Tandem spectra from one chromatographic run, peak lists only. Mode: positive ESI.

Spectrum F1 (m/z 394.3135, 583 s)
strong (>30%): 167.9954 392.2070
medium (5-30%): 168.9985 169.9900 197.1976 220.1195 261.2787 314.2467 392.2883 392.3997

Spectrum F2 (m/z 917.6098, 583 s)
strong (>30%): 415.1758 471.2361 527.3010 551.2632 563.2241 581.2391
medium (5-30%): 416.1829 472.2392 528.3081 619.2919

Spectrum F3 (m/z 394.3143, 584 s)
strong (>30%): 392.2071 392.3888
medium (5-30%): 167.9969 168.9950 169.9938 212.2018 223.2035 293.2804 310.3166 311.3148

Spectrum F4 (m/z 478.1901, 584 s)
strong (>30%): 284.2934 293.1944 366.3698 367.3784
medium (5-30%): 181.1290 199.9629 294.1965 311.2023 356.1704 478.1833

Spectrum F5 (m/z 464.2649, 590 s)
strong (>30%): 167.9961 189.1284 412.1758
medium (5-30%): 168.9947 169.9906 224.0193 418.2559 446.2603 462.4195 464.2651

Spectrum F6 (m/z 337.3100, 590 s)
strong (>30%): 256.2635
medium (5-30%): 224.1233 257.2693
weak (<5%): 224.1428 246.2243 270.2743 277.1901 335.2557 335.3039

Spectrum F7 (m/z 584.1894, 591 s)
strong (>30%): 335.1237 417.2028
medium (5-30%): 222.2235 245.1115 282.1901 336.1273 418.2063 419.1999
weak (<5%): 246.1166 283.1924

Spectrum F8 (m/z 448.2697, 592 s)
strong (>30%): 167.9949 448.2687
medium (5-30%): 168.9959 169.9886 179.9929 445.3543
weak (<5%): 181.9913 446.3516

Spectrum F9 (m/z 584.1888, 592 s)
strong (>30%): 335.1238 417.2023 418.2043
medium (5-30%): 245.1115 282.1881 336.1272 337.1273 419.2002 568.3278
weak (<5%): 307.1299

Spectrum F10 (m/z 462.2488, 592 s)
strong (>30%): 167.9945
medium (5-30%): 203.1105 231.1434 245.2289 263.2361 311.2947 367.3376 397.3422 415.3687 446.2507

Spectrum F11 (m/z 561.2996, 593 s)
strong (>30%): 199.9697 251.0482 261.2204 360.3279 362.3444 377.1857
medium (5-30%): 295.2106 361.3254 559.4285 559.4647

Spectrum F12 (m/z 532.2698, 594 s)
strong (>30%): 239.1436 532.2695
medium (5-30%): 197.0990 240.1481 260.0213 316.0819 391.1986 476.2051 477.2066 530.2906

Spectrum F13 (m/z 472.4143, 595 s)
strong (>30%): 357.1167 358.1132 359.1104 470.4325 472.4151
medium (5-30%): 245.1919 281.0991 332.2284 416.1672 469.3489

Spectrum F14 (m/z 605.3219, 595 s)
strong (>30%): 170.9711 181.0446
medium (5-30%): 194.9326 213.0146 287.2358 404.2129 405.2165 439.2128 602.4413 603.4440

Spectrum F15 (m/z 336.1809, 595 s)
strong (>30%): 167.9984 256.2647
medium (5-30%): 168.9969 169.9885 247.2429 249.1308 257.2618 263.1976 334.2362 336.1763

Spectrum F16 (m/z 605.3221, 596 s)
strong (>30%): 170.9709 181.0468 194.9305 213.0184 396.1414
medium (5-30%): 177.1238 340.0840 391.2759 397.1528 603.4710

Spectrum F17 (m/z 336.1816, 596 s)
strong (>30%): 256.2622
medium (5-30%): 167.9977 168.9958 224.1262 334.2462
weak (<5%): 169.9901 334.3104

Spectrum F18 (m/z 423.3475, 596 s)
strong (>30%): 338.2420 421.3499
medium (5-30%): 233.2271 260.2615 338.3067 339.2532 353.2280 373.4011 403.3478 421.2254

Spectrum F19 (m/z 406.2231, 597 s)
strong (>30%): 167.9956 406.2226
medium (5-30%): 334.2440
weak (<5%): 169.9878 179.1036 199.1120 297.1012 322.3138 329.8825 359.3615

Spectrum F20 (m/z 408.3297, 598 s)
strong (>30%): 406.2245
medium (5-30%): 167.9960 168.9964 169.9935 210.1928 239.1385 296.2394 359.3658 406.3110 406.4140

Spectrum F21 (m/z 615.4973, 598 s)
strong (>30%): 615.5017
medium (5-30%): 215.1434 221.0818 310.3109 384.1379 439.2038 440.2197 441.2075 523.4394 613.3607

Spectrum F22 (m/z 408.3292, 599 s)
strong (>30%): 189.1624 215.1767 406.2259 406.4010
medium (5-30%): 199.9691 219.2102 243.1003 299.2401 406.3251 406.3676

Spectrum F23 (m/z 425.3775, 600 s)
strong (>30%): 189.1655 191.1784 215.1793 245.2264 271.2401 312.1944 394.2740 407.3687 423.3660 425.3821

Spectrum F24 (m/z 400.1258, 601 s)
strong (>30%): 166.9885 200.9671 201.9618 231.9399 398.3426
medium (5-30%): 168.9810 199.9668 203.9563 233.9331 316.2625

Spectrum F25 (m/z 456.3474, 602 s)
strong (>30%): 318.2090 400.2837 401.2826
medium (5-30%): 220.1120 319.2096 376.2365 402.2856 454.4472
weak (<5%): 234.1171 290.2150

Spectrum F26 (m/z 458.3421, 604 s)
strong (>30%): 220.1121
medium (5-30%): 221.1152 318.2032 375.2465 376.2452 400.2811
weak (<5%): 205.1228 314.2891 319.2097 401.2865

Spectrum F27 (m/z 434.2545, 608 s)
strong (>30%): 167.9937 431.4485 434.2493
medium (5-30%): 168.9949 169.9928 306.8133 322.2626 432.3347 432.4194 432.4376

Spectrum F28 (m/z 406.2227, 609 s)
strong (>30%): 167.9959 406.2236
medium (5-30%): 404.3951
weak (<5%): 168.9997 251.1833 282.2779 324.3345 326.3423 349.2502 389.2111

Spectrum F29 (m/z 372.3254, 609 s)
strong (>30%): 372.3265
medium (5-30%): 290.2490
weak (<5%): 204.1372 218.1561 219.1565 291.2513 333.2288 356.2889 370.2596 370.3131

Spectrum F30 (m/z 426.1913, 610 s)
strong (>30%): 314.0659 315.0702 356.1161 370.1222 423.3612 424.3189 426.1940
medium (5-30%): 257.2245 357.1108 424.3558

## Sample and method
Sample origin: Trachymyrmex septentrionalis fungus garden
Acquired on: maXis
Sample: material: fungus garden; extract: dichloromethane/methanol; method: C18 reversed phase, ESI, maXis Q-TOF
Dataset: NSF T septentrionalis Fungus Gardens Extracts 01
